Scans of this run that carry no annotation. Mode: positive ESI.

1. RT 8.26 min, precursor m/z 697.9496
89.0595 53
119.0472 26
133.0879 156
137.0600 48
177.1131 62
195.1256 28
199.0962 36
283.2681 50
284.2666 38
311.2945 999
312.3000 273
419.2345 31
634.3796 35

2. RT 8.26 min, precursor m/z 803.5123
89.0615 38
133.0870 126
177.1105 34
283.2634 999
284.2683 210
311.2941 117
678.4188 33
679.4239 28
722.4344 62
722.9502 50
744.4571 95
744.9534 46
766.4739 43
766.9736 28
783.4369 30
785.5672 33
801.9838 28
803.5125 627

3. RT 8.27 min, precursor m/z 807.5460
283.2633 20
284.2690 20
285.2737 5
311.2971 25
312.2990 5
437.2415 6
678.4144 6
700.4278 5
722.4459 6
722.9439 8
803.5093 13
804.5148 23
805.5267 29
807.5439 999

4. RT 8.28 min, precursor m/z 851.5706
283.2616 26
284.2670 35
311.2937 19
766.4743 15
766.9695 12
788.4783 11
847.5367 20
848.5411 29
849.5492 26
851.5692 999

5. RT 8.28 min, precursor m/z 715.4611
184.0718 30
283.2612 95
311.2946 253
312.2940 48
656.4032 113
656.9055 51
678.4154 46
678.9232 52
695.3823 27
715.4625 999

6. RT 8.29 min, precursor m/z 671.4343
311.2928 217
312.2961 125
612.3826 54
671.4346 999

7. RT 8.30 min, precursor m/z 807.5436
284.2656 14
309.2750 29
311.2977 12
722.4420 20
722.9429 17
803.5152 12
804.5145 45
805.5311 29
807.5430 999

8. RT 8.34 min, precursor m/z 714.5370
89.0602 58
133.0850 114
177.1132 41
184.0738 48
283.2649 999
284.2696 152
311.2942 76
312.2981 34
577.5221 35
711.4335 64

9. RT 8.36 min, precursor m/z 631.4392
283.2658 12
311.2963 43
629.4226 157
631.4378 999

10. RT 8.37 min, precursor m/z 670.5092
133.0901 136
283.2103 62
283.2640 999
284.2674 273
311.2907 106
622.0228 55
667.4048 60

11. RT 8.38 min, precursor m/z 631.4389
311.2941 41
628.4103 19
629.4193 238
631.4396 999

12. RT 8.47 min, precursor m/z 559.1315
223.0664 141
224.0694 43
225.0541 96
227.0382 42
283.0496 47
286.9982 52
299.0648 70
301.0614 70
355.0720 46
356.0645 47
357.0702 226
373.0992 47
559.1295 999

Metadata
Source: Leptospira
Acquired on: maXis
Medium: minimal medium
Strain: Paris
Method: C18 LC-MS/MS positive mode, maXis
Project: Leptospira-media-test
Keywords: Leptospira media
